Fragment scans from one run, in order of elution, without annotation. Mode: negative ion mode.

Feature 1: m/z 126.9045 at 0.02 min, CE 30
126.906;100%

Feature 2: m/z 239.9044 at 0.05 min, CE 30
153.853;100%

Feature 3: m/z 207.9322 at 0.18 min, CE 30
101.941;100%

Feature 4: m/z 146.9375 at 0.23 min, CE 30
110.705;100%

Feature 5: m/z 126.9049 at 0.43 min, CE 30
126.904;100%

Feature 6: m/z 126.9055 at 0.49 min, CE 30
126.907;100%

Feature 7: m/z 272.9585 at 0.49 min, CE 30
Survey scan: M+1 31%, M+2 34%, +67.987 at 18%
114.988;100% | 130.984;15%

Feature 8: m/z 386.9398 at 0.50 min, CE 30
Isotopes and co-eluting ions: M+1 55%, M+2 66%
114.988;68% | 130.983;15% | 158.978;100% | 216.971;7%

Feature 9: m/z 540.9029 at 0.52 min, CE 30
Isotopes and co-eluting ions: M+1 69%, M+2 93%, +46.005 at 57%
114.988;100% | 158.978;81% | 244.964;48%

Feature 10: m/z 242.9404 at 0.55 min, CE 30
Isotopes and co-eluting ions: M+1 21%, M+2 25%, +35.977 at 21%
114.989;100% | 130.984;21%

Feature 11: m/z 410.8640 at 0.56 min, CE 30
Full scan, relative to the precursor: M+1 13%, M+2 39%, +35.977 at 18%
114.989;68% | 130.983;13% | 158.978;100%

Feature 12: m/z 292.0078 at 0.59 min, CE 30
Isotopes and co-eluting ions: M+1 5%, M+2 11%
109.029;6% | 111.045;4% | 127.039;8% | 171.030;5% | 173.047;4% | 191.056;100%

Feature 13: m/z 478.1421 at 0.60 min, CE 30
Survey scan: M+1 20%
135.920;100%

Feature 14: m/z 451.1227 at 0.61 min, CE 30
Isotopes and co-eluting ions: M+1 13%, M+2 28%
108.901;100%

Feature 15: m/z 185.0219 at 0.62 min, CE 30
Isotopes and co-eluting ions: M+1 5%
110.985;100%

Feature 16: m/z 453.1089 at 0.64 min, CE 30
110.897;26% | 110.984;100% | 317.055;53%

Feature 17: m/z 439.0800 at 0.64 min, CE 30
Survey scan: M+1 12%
156.436;100%

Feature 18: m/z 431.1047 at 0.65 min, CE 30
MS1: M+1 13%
191.056;100%

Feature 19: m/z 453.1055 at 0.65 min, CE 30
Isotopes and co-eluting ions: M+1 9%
110.985;94% | 317.055;100%

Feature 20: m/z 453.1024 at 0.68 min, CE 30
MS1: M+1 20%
110.898;51% | 110.985;83% | 225.003;33% | 317.057;100%

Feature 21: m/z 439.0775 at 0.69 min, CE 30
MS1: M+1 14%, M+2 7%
185.020;100% | 235.704;56%

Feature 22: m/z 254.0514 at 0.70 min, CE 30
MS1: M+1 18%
127.039;13% | 191.055;100%

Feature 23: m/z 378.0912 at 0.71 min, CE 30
110.985;71% | 186.025;100%

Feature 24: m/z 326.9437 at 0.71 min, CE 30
111.009;100% | 173.047;7% | 191.017;14% | 191.056;77%

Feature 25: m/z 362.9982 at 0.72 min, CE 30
111.008;100% | 133.015;31% | 191.057;29% | 214.626;10%

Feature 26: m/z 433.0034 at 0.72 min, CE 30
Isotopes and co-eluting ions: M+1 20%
111.009;100% | 191.021;60% | 203.019;62%

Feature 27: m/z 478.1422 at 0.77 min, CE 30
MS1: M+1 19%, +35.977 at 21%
205.034;100%

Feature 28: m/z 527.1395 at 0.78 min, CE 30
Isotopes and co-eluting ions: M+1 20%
110.985;29% | 152.996;5% | 185.022;100% | 185.907;3%

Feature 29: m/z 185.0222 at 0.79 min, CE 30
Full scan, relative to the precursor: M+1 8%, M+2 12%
110.985;100%

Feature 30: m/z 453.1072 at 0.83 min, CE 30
110.985;100%

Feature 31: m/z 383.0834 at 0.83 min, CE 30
127.039;4% | 191.056;100% | 191.272;2%

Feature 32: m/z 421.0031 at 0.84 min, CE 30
111.008;100% | 191.019;34% | 191.056;32%

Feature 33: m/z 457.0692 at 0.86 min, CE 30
135.045;100% | 191.057;83%

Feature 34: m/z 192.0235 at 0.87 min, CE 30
107.844;100%

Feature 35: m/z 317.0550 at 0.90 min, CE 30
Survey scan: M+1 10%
164.985;47% | 225.008;57% | 317.058;100%

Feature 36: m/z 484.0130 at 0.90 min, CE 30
171.949;100%

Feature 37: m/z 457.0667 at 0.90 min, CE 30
135.045;100%

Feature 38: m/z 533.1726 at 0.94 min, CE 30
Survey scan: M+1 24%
191.056;100%

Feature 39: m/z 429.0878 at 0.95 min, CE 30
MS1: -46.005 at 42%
191.056;100%

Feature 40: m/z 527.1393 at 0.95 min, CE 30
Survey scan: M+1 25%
185.023;100%

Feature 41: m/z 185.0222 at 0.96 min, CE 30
135.923;100%

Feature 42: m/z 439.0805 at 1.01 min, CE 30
135.046;100% | 308.051;80%

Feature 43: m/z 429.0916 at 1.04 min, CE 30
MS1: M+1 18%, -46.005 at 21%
191.056;100%

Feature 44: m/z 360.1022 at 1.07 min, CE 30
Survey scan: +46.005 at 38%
136.047;100%

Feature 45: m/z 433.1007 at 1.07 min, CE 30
125.024;35% | 168.005;98% | 433.098;100%

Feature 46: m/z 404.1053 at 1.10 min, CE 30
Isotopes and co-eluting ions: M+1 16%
161.023;100%

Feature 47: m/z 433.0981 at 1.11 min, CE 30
168.006;100%

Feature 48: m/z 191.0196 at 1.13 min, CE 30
111.008;100%

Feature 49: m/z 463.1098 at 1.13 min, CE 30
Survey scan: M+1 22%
168.006;100%

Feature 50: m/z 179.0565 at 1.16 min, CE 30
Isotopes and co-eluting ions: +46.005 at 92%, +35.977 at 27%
116.487;100%

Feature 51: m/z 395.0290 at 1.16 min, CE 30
153.018;100%

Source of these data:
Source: Ipomoea batatas
Mass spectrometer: Shimadzu LCMS-9030
Study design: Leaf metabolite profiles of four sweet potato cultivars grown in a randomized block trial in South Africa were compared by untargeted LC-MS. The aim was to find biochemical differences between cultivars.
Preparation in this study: Leaves ground in liquid nitrogen, extracted with 80% ice-cold methanol, sonicated, centrifuged, filtered (0.22 µm). Reversed-phase C18 UHPLC, Shimadzu LCMS-9030 qTOF, negative mode.
Material: leaves
Strain: Blesbok
Method: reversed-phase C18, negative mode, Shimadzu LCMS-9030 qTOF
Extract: 80% methanol
Project: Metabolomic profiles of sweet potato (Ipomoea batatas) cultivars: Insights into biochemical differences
